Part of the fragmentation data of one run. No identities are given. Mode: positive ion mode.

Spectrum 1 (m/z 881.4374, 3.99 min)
m/z|intensity
467.215|999
468.218|298
234.109|203
437.192|127
469.221|41

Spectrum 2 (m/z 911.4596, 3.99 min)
m/z|intensity
467.214|999
468.217|268
234.109|242
469.221|67
212.126|40

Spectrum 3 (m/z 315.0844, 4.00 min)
m/z|intensity
285.136|999
267.128|990
299.192|752
253.104|619
139.111|514
143.076|495
263.176|485
271.131|485
101.061|466
105.068|466
206.989|447
137.095|438
187.106|419
280.260|419

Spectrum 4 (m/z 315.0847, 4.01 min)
m/z|intensity
285.137|999
107.076|573
267.123|558
299.196|526
147.120|457
152.017|426
259.120|380
223.047|372
133.101|356
197.136|356
303.185|356
221.146|348
205.095|325
284.203|325

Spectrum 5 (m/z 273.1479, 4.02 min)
m/z|intensity
170.064|999
143.140|964
236.085|947
138.033|911
198.926|894
203.065|876
147.108|859
223.163|754
198.065|736
158.964|719
163.111|719
175.113|719
254.248|719
135.080|701

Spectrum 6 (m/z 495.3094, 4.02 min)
m/z|intensity
253.111|999
285.137|933
267.128|722
235.099|683
303.146|554
241.109|312
273.140|289
94.994|285
271.113|285
286.140|277
203.060|226
264.139|226
190.102|215
238.080|215

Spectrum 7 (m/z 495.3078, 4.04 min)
m/z|intensity
285.136|999
253.111|754
267.125|554
235.098|487
303.145|166
142.995|145
189.099|138
268.126|124
254.107|104
163.042|103
271.121|99
110.129|96
493.301|96
493.228|94

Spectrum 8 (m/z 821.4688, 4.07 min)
m/z|intensity
467.215|999
468.218|364
234.108|271
256.095|126
212.130|72
377.238|68
196.109|66
438.102|66
107.049|64
467.292|63
257.085|62
303.043|59
184.156|58
438.224|57

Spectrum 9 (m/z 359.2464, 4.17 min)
m/z|intensity
279.189|999
299.133|774
165.017|617
260.914|595
343.669|595
213.135|584
276.266|584
134.100|561
250.866|561
165.069|550
273.153|550
357.250|538
159.114|516
184.118|516

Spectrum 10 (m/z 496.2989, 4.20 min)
m/z|intensity
109.060|999
418.178|553
335.169|473
113.853|464
253.207|464
394.265|464
205.044|446
324.847|446
199.116|428
221.154|428
285.112|419
434.190|419
494.386|419
161.066|410

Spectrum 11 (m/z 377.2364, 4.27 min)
m/z|intensity
375.212|999
333.059|321
231.148|290
307.152|281
196.999|254
265.139|254
236.104|250
170.059|245
219.057|236
268.122|223
247.232|219
151.069|210
220.087|210
151.113|205

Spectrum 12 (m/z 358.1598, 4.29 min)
m/z|intensity
358.155|999
356.189|133
293.026|130
211.134|100
293.211|97
275.060|85
321.171|85
191.058|83
261.104|83
133.098|82
170.109|82
239.027|80
254.877|80
147.118|78

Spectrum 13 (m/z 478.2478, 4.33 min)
m/z|intensity
261.062|999
263.060|367
262.064|172
264.061|56

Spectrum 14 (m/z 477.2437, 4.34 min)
m/z|intensity
261.061|999
263.059|359
262.065|119
275.051|49
264.062|40

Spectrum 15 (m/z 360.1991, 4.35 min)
m/z|intensity
358.156|999
131.089|623
103.954|574
196.111|554
241.161|544
219.063|505
313.118|505
322.195|505
340.225|505
242.043|494
239.086|475
343.227|475
344.105|475
135.042|445

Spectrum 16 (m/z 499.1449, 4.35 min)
m/z|intensity
261.062|999
263.057|250
262.065|221
181.121|179
496.286|100
163.110|93
121.100|85
205.099|75
119.084|53
497.272|45
496.180|43
144.058|42
332.327|41

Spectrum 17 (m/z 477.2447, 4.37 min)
m/z|intensity
261.062|999
263.059|304
262.064|120

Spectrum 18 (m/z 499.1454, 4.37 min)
m/z|intensity
261.060|999
263.056|242
262.065|123
264.058|86
163.111|69
497.278|48
260.997|46
497.249|42
315.202|41
278.965|40

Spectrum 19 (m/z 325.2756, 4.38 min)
m/z|intensity
325.271|999
121.099|143
323.255|128
163.111|115
107.962|90
271.138|90
247.129|88
263.056|86
323.665|86
135.116|80
223.102|80
111.115|78
291.183|78
323.168|78

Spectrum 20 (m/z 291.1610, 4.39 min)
m/z|intensity
289.177|999
201.124|195
171.099|166
176.155|127
187.002|125
209.085|123
219.078|123
278.135|120
166.124|114
147.096|112
193.110|105
273.066|105
289.134|103
179.038|101

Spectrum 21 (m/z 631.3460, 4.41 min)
m/z|intensity
393.262|999
394.264|206
261.059|117
395.263|104
383.214|80
629.236|62
219.064|59
283.173|55
388.089|54
301.144|52
179.070|50
295.000|50
396.294|49
175.092|48

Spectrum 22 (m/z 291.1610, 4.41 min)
m/z|intensity
289.177|999
237.080|285
147.077|254
219.065|219
181.106|182
175.071|175
275.047|169
273.290|166
167.036|163
228.090|160
134.072|153
145.101|150
163.113|150
215.137|150

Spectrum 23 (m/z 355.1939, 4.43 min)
m/z|intensity
275.198|999
335.255|730
307.223|659
303.231|615
276.198|576
257.190|467
119.082|450
105.067|434
289.027|423
131.082|417
161.129|417
321.246|417
147.116|395
353.165|384

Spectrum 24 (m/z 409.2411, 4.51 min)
m/z|intensity
331.187|999
332.191|133
333.193|114
407.272|112
333.060|94
324.206|72
303.122|71
351.073|71
162.126|68
345.188|67
193.110|66
259.168|66
330.095|66
145.111|63

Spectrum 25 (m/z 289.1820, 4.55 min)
m/z|intensity
125.093|999
273.183|986
183.063|933
251.147|814
223.126|789
246.891|710
247.232|683
137.053|670
145.116|670
219.140|657
280.113|657
209.117|644
237.157|644
149.109|631

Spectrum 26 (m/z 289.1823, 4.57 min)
m/z|intensity
273.218|999
226.134|734
124.007|721
205.123|721
287.114|721
265.061|632
177.086|620
209.114|607
228.033|582
209.099|557
246.191|557
131.087|544
137.097|544
159.114|544

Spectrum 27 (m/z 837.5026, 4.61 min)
m/z|intensity
467.215|999
234.109|281
212.125|183
394.257|152
468.220|152
393.271|91
256.092|87
288.155|79
637.144|78
195.140|74
733.314|73
233.055|71
334.161|71
357.070|71

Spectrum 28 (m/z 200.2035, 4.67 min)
m/z|intensity
122.055|999
109.098|759
138.956|560
47.902|479
175.031|479
101.005|430
105.067|430
174.957|430
155.104|420
175.142|420
165.005|400
157.017|390
130.998|370
179.982|370

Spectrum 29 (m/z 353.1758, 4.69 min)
m/z|intensity
335.258|999
303.226|830
275.201|721
308.228|562
175.108|469
217.159|377
91.055|355
147.091|349
159.124|339
351.246|306
268.041|300
295.170|300
304.229|295
279.125|289

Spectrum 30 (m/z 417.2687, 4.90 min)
m/z|intensity
317.206|999
318.209|389
333.167|359
315.159|333
339.188|277
308.147|255
414.297|225
175.116|221
340.200|221
374.190|221
149.026|212
335.651|212
249.113|208
352.189|199

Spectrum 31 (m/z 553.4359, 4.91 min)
m/z|intensity
339.188|999
333.173|663
517.407|453
315.164|390
411.329|361
351.270|356
334.172|336
405.296|317
145.099|312
535.421|312
286.205|292
331.261|292
253.192|278
183.123|263

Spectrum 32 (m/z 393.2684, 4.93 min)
m/z|intensity
317.207|999
391.255|152
318.209|106
390.252|75
255.261|64
299.196|64
327.158|59
135.123|55
319.219|55
253.211|54
315.190|54
290.101|53
332.142|52
335.133|52

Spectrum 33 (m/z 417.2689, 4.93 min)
m/z|intensity
317.207|999
351.186|425
318.215|272
340.188|267
339.192|223
333.176|198
131.089|151
189.107|131
375.204|124
382.241|121
149.021|116
399.706|116
339.744|109
315.168|104

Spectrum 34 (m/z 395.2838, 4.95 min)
m/z|intensity
393.344|999
317.276|913
318.280|198
334.242|72
319.283|71
320.124|68
300.257|61
285.247|59
240.925|58
122.130|53
152.111|53
109.090|52
167.878|50
327.221|50

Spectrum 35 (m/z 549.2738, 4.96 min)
m/z|intensity
333.242|999
315.227|786
351.257|553
277.274|410
316.236|348
269.280|344
161.176|299
369.359|295
369.276|254
350.772|237
185.173|233
171.154|229
517.512|229
393.335|225

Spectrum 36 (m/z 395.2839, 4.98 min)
m/z|intensity
317.344|999
393.429|933
318.347|359
300.323|105
319.352|80
299.326|79
305.973|51
320.313|42

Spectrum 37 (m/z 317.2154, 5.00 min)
m/z|intensity
299.261|999
300.263|215

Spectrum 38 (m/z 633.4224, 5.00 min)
m/z|intensity
339.262|999
336.323|240
340.265|197
337.322|102
321.246|50

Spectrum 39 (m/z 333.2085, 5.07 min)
m/z|intensity
333.203|999
331.187|799
315.164|71
250.120|56
163.116|55
313.179|53
233.083|52
331.138|51
272.051|49
237.089|44
282.026|44
311.113|44
249.107|43
172.037|41

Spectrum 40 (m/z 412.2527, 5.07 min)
m/z|intensity
333.199|999
133.061|773
281.140|652
410.748|495
167.059|460
213.113|443
277.210|435
325.153|435
209.076|408
125.093|382
168.105|382
315.160|382
327.245|382
105.072|374

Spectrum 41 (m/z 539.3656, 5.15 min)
m/z|intensity
325.161|999
193.079|445
498.480|250
327.162|195
155.063|171
510.008|161
435.232|149
403.787|146
271.165|143
355.184|143
140.073|140
414.800|137
537.218|137
337.276|134

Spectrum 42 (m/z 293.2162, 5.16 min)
m/z|intensity
275.203|999
291.192|863
179.179|613
278.246|528
129.066|414
123.075|386
164.119|329
223.169|307
116.066|301
206.128|295
263.172|290
177.126|284
219.070|284
135.128|273

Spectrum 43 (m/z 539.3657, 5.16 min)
m/z|intensity
325.163|999
326.167|676
155.064|518
423.143|262
121.101|247
215.102|238
312.093|238
318.188|238
485.730|238
147.113|228
324.206|224
58.030|219
498.496|209
279.088|205

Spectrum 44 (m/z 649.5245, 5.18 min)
m/z|intensity
336.250|999
338.263|235
337.255|224
356.198|121
355.186|113
357.153|88
450.342|81
438.194|78
155.006|72
367.182|72
172.066|70
271.120|70
207.109|69
335.238|69

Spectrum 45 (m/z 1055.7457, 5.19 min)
m/z|intensity
539.356|999
325.161|576
540.360|344
326.163|145
541.365|101
235.193|69
181.122|67
155.066|65
555.111|65
958.454|64
327.158|62
229.119|58
371.385|58
487.280|55

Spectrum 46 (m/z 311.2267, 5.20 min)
m/z|intensity
293.210|999
294.213|150
211.134|143
291.194|126
171.100|73
275.198|72
125.095|69
151.109|67
181.124|67
110.108|59
95.083|54
292.198|51
231.109|50
117.070|48

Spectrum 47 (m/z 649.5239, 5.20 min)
m/z|intensity
336.250|999
337.249|298
501.071|102
355.185|98
338.258|91
570.327|88
334.201|86
606.921|86
263.114|85
333.203|81
572.283|81
612.770|81
356.198|80
446.923|75

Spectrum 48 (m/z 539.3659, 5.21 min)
m/z|intensity
325.161|999
326.164|202
155.067|91
211.093|72
193.083|53
237.180|50

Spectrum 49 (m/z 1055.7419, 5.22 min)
m/z|intensity
539.356|999
325.159|436
540.359|425
541.360|105
326.165|91
542.356|46

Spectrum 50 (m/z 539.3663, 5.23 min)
m/z|intensity
325.162|999
326.165|201
155.066|142
193.083|90
211.093|56

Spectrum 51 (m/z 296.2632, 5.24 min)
m/z|intensity
179.178|999
142.087|920
197.188|857
278.250|716
181.157|700
278.161|700
198.194|574
223.104|456
166.081|440
144.099|432
109.101|425
205.155|425
180.041|417
289.163|417

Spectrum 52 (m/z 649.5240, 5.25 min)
m/z|intensity
336.250|999
337.256|286
318.247|123
332.193|106
333.205|94
109.100|61
245.733|61
390.143|59
646.321|58
271.176|57
233.031|55
355.091|54
424.049|52
159.077|49

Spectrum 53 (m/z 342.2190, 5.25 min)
m/z|intensity
323.195|999
261.072|593
132.103|549
175.105|505
194.971|494
145.094|483
279.182|483
137.057|461
257.051|439
135.052|428
293.208|428
278.178|417
325.171|417
122.095|406

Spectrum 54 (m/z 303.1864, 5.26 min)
m/z|intensity
301.214|999
237.164|128
283.213|123
173.129|112
131.084|97
159.115|93
119.083|89
205.120|85
162.136|69
135.116|68
199.148|65
255.172|60
95.084|59
189.127|59

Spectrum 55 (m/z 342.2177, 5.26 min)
m/z|intensity
323.197|999
277.176|391
324.231|318
145.102|227
340.186|217
165.092|212
278.183|203
209.131|198
192.105|193
137.065|188
267.078|188
159.047|183
233.144|183
262.063|183

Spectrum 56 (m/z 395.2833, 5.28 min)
m/z|intensity
393.261|999
317.210|560
335.174|461
386.871|456
393.302|434
222.136|395
315.184|351
198.113|329
365.266|318
319.194|308
278.042|275
211.145|264
153.114|258
237.077|258

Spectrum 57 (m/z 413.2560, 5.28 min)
m/z|intensity
333.200|999
336.249|647
257.157|227
165.128|223
355.136|214
305.178|206
368.188|198
351.182|186
182.055|182
259.095|182
341.165|182
102.948|178
143.038|178
174.146|178

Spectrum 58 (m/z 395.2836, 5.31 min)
m/z|intensity
393.260|999
361.232|276
315.187|273
188.063|191
190.017|184
158.039|177
252.259|171
135.117|161
357.184|161
146.077|158
281.202|148
315.690|148
103.053|145
252.145|141

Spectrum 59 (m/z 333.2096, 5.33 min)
m/z|intensity
331.188|999
287.161|293

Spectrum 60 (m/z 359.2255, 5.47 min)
m/z|intensity
177.142|999
311.131|903
357.138|862
338.772|835
264.187|780
261.110|766
237.102|725
69.077|711
212.115|711
165.094|684
294.173|657
341.214|643
310.861|629
340.151|629

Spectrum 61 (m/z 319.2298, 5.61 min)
m/z|intensity
301.213|999
317.208|419
242.281|219
302.215|208
135.049|69
135.082|64
194.079|64
229.116|60
121.070|59
273.182|59
278.175|59
274.008|58
276.087|58
227.096|57

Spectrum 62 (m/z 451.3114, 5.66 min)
m/z|intensity
250.178|999
391.273|973
449.273|789
449.235|578
336.194|543
341.203|526
221.043|517
252.190|473
155.088|464
318.183|447
264.132|421
199.113|412
151.076|386
223.035|386

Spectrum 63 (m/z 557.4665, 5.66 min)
m/z|intensity
521.429|999
540.442|870
555.335|796
539.444|703
503.420|638
229.173|592
240.188|555
377.289|546
161.144|527
336.202|509
345.209|472
341.209|462
470.365|453
528.524|453

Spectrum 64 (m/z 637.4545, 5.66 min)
m/z|intensity
341.206|999
342.209|244
323.200|165
343.212|130
339.182|124
635.306|111
634.368|109
351.166|101
319.226|99
223.136|97
325.249|93
163.075|91
325.210|89
363.180|89

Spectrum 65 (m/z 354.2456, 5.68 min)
m/z|intensity
279.192|999
242.281|396
283.169|391
279.101|386
294.975|328
107.086|280
336.240|280
257.201|275
217.083|243
317.187|243
297.116|232
298.129|232
229.068|227
213.020|222

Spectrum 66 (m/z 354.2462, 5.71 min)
m/z|intensity
279.190|999
329.142|381
172.913|249
344.725|233
199.069|229
100.081|221
188.120|213
199.130|197
166.142|192
297.109|192
187.098|185
316.062|185
153.018|180
165.038|180

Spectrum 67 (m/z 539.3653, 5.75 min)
m/z|intensity
325.160|999
537.335|737
326.160|387
155.065|235
168.056|187
121.965|173
211.081|173
389.749|173
207.175|163
242.281|163
480.481|160
522.317|156
510.821|153
251.141|149

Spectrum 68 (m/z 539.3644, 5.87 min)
m/z|intensity
537.337|999
323.146|337
325.161|313
324.146|151
267.116|108
326.166|96
193.077|87
185.132|81
301.162|79
101.039|63
194.081|63
507.511|63
471.898|61
291.185|60

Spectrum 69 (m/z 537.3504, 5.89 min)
m/z|intensity
323.146|999
325.160|342
324.152|120
321.088|98
193.086|85
498.770|82
504.333|82
218.072|81
528.675|81
153.834|79
359.186|78
383.160|78
261.113|76
310.134|73

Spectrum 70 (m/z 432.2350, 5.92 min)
m/z|intensity
284.044|999
283.002|888
424.175|888
263.076|856
322.270|841
293.150|809
226.953|793
267.116|793
236.113|745
355.672|745
283.096|714
430.274|714
317.209|698
338.131|698

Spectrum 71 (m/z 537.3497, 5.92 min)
m/z|intensity
323.144|999
325.159|177
324.152|169
211.102|100
259.142|100
326.161|90
199.059|89
416.199|89
484.130|87
329.109|85
535.324|85
177.919|79
535.176|79
153.051|77

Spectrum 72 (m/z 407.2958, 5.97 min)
m/z|intensity
378.217|999
183.055|485
250.142|437
128.069|429
268.190|278
111.042|233
182.071|187
251.147|162
379.220|119
129.069|110
119.081|97
200.082|97
147.078|90
339.186|82

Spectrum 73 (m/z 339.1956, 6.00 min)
m/z|intensity
322.242|999
275.197|885
183.138|797
319.222|696
277.211|670
179.140|658
208.173|620
93.058|607
124.155|607
165.094|594
145.060|582
161.134|582
262.178|557
333.173|544

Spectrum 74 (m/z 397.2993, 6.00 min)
m/z|intensity
317.208|999
318.210|326
282.213|118
309.204|101
299.156|100
379.273|90
269.166|78
323.231|77
319.213|68
284.192|66
281.207|64
113.019|57
361.252|56
394.300|56

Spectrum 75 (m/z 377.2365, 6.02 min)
m/z|intensity
351.181|999
370.200|916
352.187|739
334.173|583
375.211|583
158.061|551
269.085|510
151.132|468
359.171|468
302.239|458
295.215|447
373.193|447
239.094|437
177.097|426

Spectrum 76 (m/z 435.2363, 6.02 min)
m/z|intensity
432.227|999
433.232|571
133.099|49
428.275|47
333.170|42

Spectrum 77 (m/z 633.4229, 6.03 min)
m/z|intensity
339.189|999
317.209|410
340.190|251
341.198|129
631.413|120
336.242|102
343.160|101
318.219|98
342.161|91
357.197|81
310.993|74
311.196|71
631.729|71
478.258|70

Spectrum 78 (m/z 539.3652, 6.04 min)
m/z|intensity
537.338|999
323.146|602
325.161|392
199.054|158
324.148|135
391.187|96
193.079|76
339.187|71
351.186|63
241.133|59
299.133|54
267.130|51
429.270|51
216.099|48

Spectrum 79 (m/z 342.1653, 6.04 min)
m/z|intensity
339.188|999
340.191|720
315.104|486
164.083|468
178.123|423
329.141|423
294.207|414
337.192|405
163.106|396
234.919|396
276.207|378
179.141|369
179.044|351
333.191|351

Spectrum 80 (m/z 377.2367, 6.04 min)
m/z|intensity
369.199|999
317.211|887
375.212|845
193.980|732
109.102|718
151.865|662
239.113|662
226.053|647
351.174|647
254.956|633
195.123|619
259.130|619
279.198|619
203.173|605

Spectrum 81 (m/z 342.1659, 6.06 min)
m/z|intensity
340.196|999
339.194|408
165.123|383
303.217|364
239.933|339
323.211|339
160.115|314
275.120|302
229.219|295
219.223|289
109.034|283
258.189|283
303.182|277
323.673|277

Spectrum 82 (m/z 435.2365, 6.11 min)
m/z|intensity
432.226|999
433.229|350

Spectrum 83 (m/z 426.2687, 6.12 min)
m/z|intensity
290.172|999
111.045|386
396.177|329
291.178|310
340.181|310
271.041|297
282.169|297
359.171|297
158.052|291
274.951|291
258.109|284
220.924|278
320.892|265
333.194|265

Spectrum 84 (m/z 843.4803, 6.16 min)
m/z|intensity
432.226|999
434.223|438
433.231|197
435.227|111

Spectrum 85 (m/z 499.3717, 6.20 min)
m/z|intensity
179.178|999
285.166|403
197.190|322
159.064|206
127.112|196
109.100|193
177.076|182
303.176|176
198.193|170
141.055|158
123.115|139
180.180|116
151.152|113
429.271|107

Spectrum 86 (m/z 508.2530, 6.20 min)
m/z|intensity
448.226|999
157.041|619
450.219|492
175.119|444
506.256|428
161.084|404
291.184|357
466.158|357
285.099|349
417.175|349
156.041|341
359.115|341
146.103|333
395.963|333

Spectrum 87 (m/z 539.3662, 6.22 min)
m/z|intensity
325.162|999
199.057|383
326.168|259
537.335|185
323.146|112
251.126|94
327.170|91
200.061|86
339.194|51
167.103|49
263.153|46

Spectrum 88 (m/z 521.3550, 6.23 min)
m/z|intensity
125.021|999
369.968|514
161.094|495
180.185|466
289.146|466
213.128|456
307.138|446
339.214|436
238.179|427
263.166|417
180.103|408
211.186|408
321.931|408
400.212|408

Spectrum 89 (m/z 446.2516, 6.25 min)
m/z|intensity
357.197|999
443.273|943
215.137|844
411.313|830
426.240|802
235.135|760
412.181|760
377.200|732
255.092|704
283.190|676
385.212|676
250.173|661
444.230|661
239.089|647

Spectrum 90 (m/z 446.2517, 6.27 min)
m/z|intensity
234.083|999
367.151|939
353.783|893
399.189|863
393.380|832
212.129|802
351.096|742
443.224|727
410.226|712
148.078|681
443.358|681
139.116|666
143.080|666
294.094|666

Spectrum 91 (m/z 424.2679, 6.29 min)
m/z|intensity
392.231|999
197.070|639
394.233|411
424.262|378
196.086|218
422.146|203
161.094|151
393.236|150
395.232|113
199.067|101
143.086|93
198.078|93
214.095|92
162.094|89

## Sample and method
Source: Cyanobacteria
Mass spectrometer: maXis
Study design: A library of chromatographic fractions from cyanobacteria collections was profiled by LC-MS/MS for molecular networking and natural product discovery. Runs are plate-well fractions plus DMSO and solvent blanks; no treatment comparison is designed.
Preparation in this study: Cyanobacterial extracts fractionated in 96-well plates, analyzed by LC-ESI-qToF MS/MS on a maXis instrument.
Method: LC-ESI-qToF MS/MS, maXis
Study: Cyanobacteria
MassIVE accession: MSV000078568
